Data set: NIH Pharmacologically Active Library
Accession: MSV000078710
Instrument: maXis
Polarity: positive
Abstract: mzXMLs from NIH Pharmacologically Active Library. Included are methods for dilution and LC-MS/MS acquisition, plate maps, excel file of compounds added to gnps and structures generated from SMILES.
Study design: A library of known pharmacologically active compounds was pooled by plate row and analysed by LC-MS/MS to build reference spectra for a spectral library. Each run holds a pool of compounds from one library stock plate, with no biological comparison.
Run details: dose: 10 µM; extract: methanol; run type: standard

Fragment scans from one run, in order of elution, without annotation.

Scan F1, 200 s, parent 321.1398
(62.0781,185)  (62.9467,105)
(78.8751,119)  (90.9138,221)
(117.0549,65)  (121.0396,999)
(134.0635,130)  (138.0939,159)
(157.0693,134)  (158.0866,452)
(167.9236,246)  (171.0906,181)
(172.0973,409)  (173.1064,481)
(174.1100,308)  (184.8435,177)
(185.0744,130)  (186.0714,119)
(198.1357,127)  (201.1063,163)
(262.0544,152)  (272.9439,105)
(273.9641,159)  (274.0201,109)
(303.1277,141)  (315.0873,119)

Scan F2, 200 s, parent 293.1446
(94.0507,155)  (99.0469,159)
(99.8786,117)  (107.0892,194)
(118.0627,106)  (121.0406,999)
(122.0381,176)  (123.0227,102)
(123.1132,92)  (123.1508,74)
(126.0567,117)  (130.0678,145)
(131.0730,127)  (136.0225,180)
(140.1456,166)  (144.0793,251)
(154.0677,173)  (155.0748,145)
(156.0714,275)  (157.0764,148)
(158.0817,603)  (158.8800,71)
(159.0983,191)  (163.1469,166)
(169.0965,131)  (171.0859,325)
(172.0996,265)  (173.1065,801)
(174.1080,131)  (180.1037,124)
(180.1759,138)  (181.0907,127)
(202.0941,145)  (202.8588,120)
(203.1089,201)  (265.1644,159)

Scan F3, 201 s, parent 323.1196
(47.0711,178)  (52.0262,188)
(110.0954,209)  (121.0407,999)
(130.0703,209)  (137.0620,192)
(138.0924,240)  (144.0792,715)
(145.0659,192)  (145.0919,315)
(146.0592,178)  (151.9039,219)
(152.0732,212)  (158.0964,681)
(159.0858,298)  (160.0764,240)
(162.1056,185)  (164.8148,175)
(170.0952,397)  (173.0839,192)
(182.0942,253)  (184.1127,759)
(185.0694,298)  (185.1069,407)
(193.0932,178)  (194.0981,346)
(195.1045,188)  (202.1479,178)
(208.1090,188)  (210.0876,192)
(210.1274,380)  (220.1094,311)
(221.1187,339)  (238.1199,397)
(291.1922,243)  (309.1896,222)

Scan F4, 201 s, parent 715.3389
(107.9746,288)  (110.0923,251)
(180.0957,294)  (238.1723,251)
(298.1308,233)  (307.1466,306)
(319.6647,343)  (324.1855,215)
(325.2014,821)  (326.0373,319)
(326.1849,398)  (327.2054,999)
(328.2007,343)  (329.2182,257)
(355.2370,270)  (360.1001,239)
(363.0862,270)  (372.9250,251)
(373.0980,233)  (387.6692,294)
(388.7869,282)  (389.1268,576)
(390.1269,264)  (392.1369,368)
(406.4102,239)  (407.1350,736)
(408.1452,233)  (408.1587,221)
(409.1401,564)  (411.1424,245)
(417.1245,215)  (438.9547,288)
(463.8159,215)  (514.0076,227)
(622.7705,239)  (678.9924,227)

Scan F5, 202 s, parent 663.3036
(171.0978,94)  (183.1239,100)
(195.1022,69)  (212.2110,73)
(236.8228,56)  (240.0836,66)
(241.8168,68)  (248.9373,60)
(274.8642,66)  (307.3560,60)
(309.2081,85)  (311.1886,54)
(319.0637,73)  (320.8900,64)
(323.2152,68)  (327.2069,999)
(328.2096,233)  (329.2328,130)
(330.0386,43)  (337.1049,53)
(371.8842,60)  (378.8907,120)
(383.1175,49)  (388.0417,51)
(439.1967,66)  (472.2639,64)
(482.0719,58)  (495.2751,53)
(507.5126,85)  (528.3746,90)
(530.7700,71)  (551.3210,53)
(553.7238,75)

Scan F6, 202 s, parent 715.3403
(67.0589,212)  (191.1140,186)
(199.0107,178)  (200.1213,351)
(253.1313,199)  (264.1252,144)
(279.1539,144)  (290.0624,178)
(296.1753,186)  (320.8758,140)
(324.1677,148)  (325.1926,326)
(326.1826,258)  (327.2054,406)
(328.3883,140)  (329.2436,152)
(363.7768,169)  (377.1456,169)
(387.1133,152)  (388.1162,178)
(389.1269,296)  (390.1381,199)
(391.1191,284)  (392.1140,186)
(407.1385,999)  (408.1411,144)
(408.1776,165)  (409.1387,356)
(415.0217,165)  (417.1161,152)
(417.1391,300)  (419.1310,152)
(431.1423,140)  (452.8021,186)
(532.8077,148)  (582.9395,195)

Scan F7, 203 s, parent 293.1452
(113.8707,46)  (121.0401,999)
(122.0421,88)  (131.0746,64)
(132.0788,57)  (144.0818,105)
(156.0666,82)  (157.0745,110)
(158.0832,290)  (159.0881,44)
(171.0910,59)  (173.1068,580)
(174.1104,79)  (277.0963,48)

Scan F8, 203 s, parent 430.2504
(54.9576,76)  (99.0464,187)
(100.0478,92)  (102.0927,85)
(115.0391,295)  (123.1160,309)
(124.1247,90)  (125.0421,95)
(128.1030,92)  (131.0231,90)
(133.0539,92)  (134.9593,138)
(144.0675,97)  (159.0656,487)
(160.0690,83)  (161.0981,97)
(161.8644,106)  (162.0518,97)
(164.0825,78)  (176.0955,106)
(216.1225,999)  (217.1251,247)
(218.1406,118)  (219.0764,74)
(242.1366,175)  (243.1497,113)
(298.2043,85)  (345.8547,111)
(398.2112,134)

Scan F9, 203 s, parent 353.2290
(105.0703,122)  (109.0882,131)
(110.0966,161)  (137.0855,110)
(144.1010,137)  (154.1247,137)
(157.0866,128)  (158.1024,202)
(178.1249,119)  (180.1026,152)
(182.0913,116)  (182.1175,226)
(184.1176,161)  (186.0905,113)
(193.0810,128)  (194.1093,158)
(199.1036,116)  (208.1284,119)
(209.1203,140)  (214.1295,187)
(220.1137,214)  (222.1295,125)
(224.1159,137)  (230.9335,116)
(236.1334,158)  (249.1543,149)
(253.0334,149)  (259.7961,122)
(285.1786,155)  (291.3182,137)
(292.9408,161)  (306.1736,318)
(307.1958,172)  (318.2291,113)
(333.9009,128)  (353.2238,999)

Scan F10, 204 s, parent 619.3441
(110.0925,120)  (132.9323,144)
(155.0354,174)  (161.9682,171)
(164.9734,153)  (212.1113,90)
(239.0765,135)  (247.3011,144)
(272.1129,84)  (272.9672,165)
(279.1874,78)  (291.1823,105)
(309.1889,171)  (312.0075,120)
(319.1102,87)  (325.2583,111)
(327.0663,150)  (327.2076,999)
(328.2142,123)  (329.2161,123)
(329.9160,90)  (341.2178,126)
(345.0076,141)  (358.9043,162)
(362.3967,105)  (392.8321,135)
(401.0042,105)  (430.8824,147)
(441.0553,108)  (458.1290,111)
(476.8428,117)  (487.2602,96)
(522.4808,114)  (536.8218,156)
(537.3846,96)  (619.3440,114)

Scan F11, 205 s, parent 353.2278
(116.1095,301)  (118.0607,191)
(122.0975,213)  (145.0750,191)
(154.1216,408)  (158.0982,448)
(159.1028,353)  (164.1208,220)
(165.0706,176)  (166.1207,320)
(169.0890,176)  (170.1029,217)
(172.0966,173)  (180.1022,430)
(180.1392,257)  (182.1168,999)
(184.1328,242)  (194.1016,290)
(195.1090,184)  (202.0990,202)
(206.9645,198)  (208.1028,320)
(208.1659,184)  (210.1257,191)
(218.1583,187)  (220.1121,404)
(220.8623,217)  (236.1487,242)
(240.1363,294)  (254.0317,206)
(264.1731,301)  (292.1703,191)
(321.8966,198)  (325.2009,220)
(326.2031,180)  (339.8773,191)

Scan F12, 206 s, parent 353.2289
(108.0837,135)  (118.0634,108)
(128.1067,371)  (134.1281,110)
(144.0833,156)  (146.0957,148)
(150.0935,128)  (152.1064,348)
(153.1140,189)  (154.1217,333)
(157.0885,180)  (158.0970,755)
(170.0957,160)  (171.1067,172)
(172.1111,179)  (176.1098,108)
(180.1032,516)  (181.0975,163)
(182.1170,999)  (183.1196,150)
(184.1125,183)  (194.0974,424)
(195.1020,149)  (196.1112,153)
(204.0779,112)  (208.1338,452)
(210.1289,183)  (220.1121,511)
(236.1397,360)  (238.1216,286)
(263.1494,145)  (307.1781,123)
(321.1906,109)  (325.2322,110)
(335.2081,236)  (336.2151,161)
